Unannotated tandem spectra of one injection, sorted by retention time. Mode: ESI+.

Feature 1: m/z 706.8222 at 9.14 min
strong (>30%): 226.9526 365.1376 703.5157 704.5413 706.8229
medium (5-30%): 197.9701 323.1169 362.9366 438.2903 570.9769 674.4582 681.1057 687.4468 688.1287 689.7115 693.4507 694.4408 703.9478 704.1273 704.4885 704.6952 705.0774

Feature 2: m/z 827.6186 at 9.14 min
strong (>30%): 226.9536 827.6152
medium (5-30%): 129.9926 145.0806 217.8043 242.9280 265.9541 265.9590 282.9550 392.8867 401.9351 420.8857 559.3630 622.9282 784.4793 793.0541 823.5615 824.5304 824.7913 825.0736 825.5724 825.7744

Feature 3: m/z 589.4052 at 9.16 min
strong (>30%): 587.4678 587.5072 587.5261 589.4047
medium (5-30%): 135.0009 180.0289 226.9405 249.1636 259.0695 275.1640 292.1339 293.1987 320.8634 358.1826 387.2433 406.0343 447.6954 515.3388 543.9211 551.7219 586.4837 587.4117

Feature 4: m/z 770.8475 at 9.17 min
strong (>30%): 226.9492 430.9114
medium (5-30%): 81.9942 158.9652 171.7925 291.2304 333.2580 362.9225 388.2966 498.9016 633.5066 637.4034 750.8336 751.1473 754.9809 767.5775 767.5865 768.1573 768.5221 768.5612 768.6015 769.0834

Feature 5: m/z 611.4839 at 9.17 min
strong (>30%): 609.4086 609.4919 609.7504 611.4787
medium (5-30%): 135.0032 139.0887 182.1322 216.9161 226.9512 252.8782 267.1533 275.8091 280.1591 297.9852 331.1956 378.1945 436.8971 499.3086 503.3247 521.4285 607.5004 608.4454

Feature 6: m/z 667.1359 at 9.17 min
strong (>30%): 362.9320 667.1270
medium (5-30%): 105.0692 158.9646 168.1241 226.9506 245.1058 294.9390 331.1811 343.2202 385.2368 559.3778 596.4718 599.4481 610.0862 648.0682 649.9398 650.1658 663.4797 663.9439 664.4456 665.5311

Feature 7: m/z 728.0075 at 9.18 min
strong (>30%): 728.0090
medium (5-30%): 724.4914
weak (<5%): 226.9542 408.2698 417.2211 550.3735 623.2720 685.4435 686.4308 706.1597 706.4797 706.8061 714.7166 717.7981 724.1459 724.3549 724.8194 725.1573 725.5182 726.0151 726.3371 726.5037

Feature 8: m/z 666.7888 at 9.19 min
strong (>30%): 226.9514 666.7902
medium (5-30%): 113.0277 158.9623 311.2982 365.1452 385.2154 403.1069 546.6196 556.8444 559.3839 609.3934 642.1947 646.0809 647.4616 649.2136 663.4000 663.5060 663.6783 663.9344 664.4623 664.5572

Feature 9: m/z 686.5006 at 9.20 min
strong (>30%): 401.2283
medium (5-30%): 184.8936 217.0775 226.9539 242.1481 260.1207 319.1734 377.2236 383.2118 399.2065 401.2810 402.2290 403.2332 575.1053 616.6025 616.8989 637.0698 665.4212 666.1241 666.8068 667.1143 686.5048

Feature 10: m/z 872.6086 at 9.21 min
strong (>30%): 872.6140
medium (5-30%): 105.9188 182.8333 214.1310 226.9501 265.9623 304.9562 362.9270 404.2570 430.9102 663.8515 726.4327 727.7947 750.1473 753.4952 787.9202 788.5176 827.8907 866.0153 869.6226 870.6106 870.6697

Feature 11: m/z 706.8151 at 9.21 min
strong (>30%): 226.9487 265.9599 362.9271 430.9200 601.2865 703.5114 706.8187
medium (5-30%): 175.1351 226.9864 229.0032 365.1354 366.1385 368.9470 437.3086 440.9132 498.8953 636.4868 649.5015 675.0940 704.0090 704.4498 704.5241

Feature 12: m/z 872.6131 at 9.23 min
strong (>30%): 226.9483 872.6130
medium (5-30%): 158.9570 265.9616 294.9398 362.9236 401.9413 430.9140 469.9196 724.1454 816.2529 821.5441 831.8141 832.2157 846.5494 846.8981 856.8047 869.6232 869.6545 870.6227 870.6404 870.9089

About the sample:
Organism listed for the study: Homo sapiens
Acquired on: maXis
Preparation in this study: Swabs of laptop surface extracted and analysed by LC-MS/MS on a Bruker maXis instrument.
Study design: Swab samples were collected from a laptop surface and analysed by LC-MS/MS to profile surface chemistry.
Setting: laptop surface
Material: laptop surface swab
Data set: laptop v3
Repository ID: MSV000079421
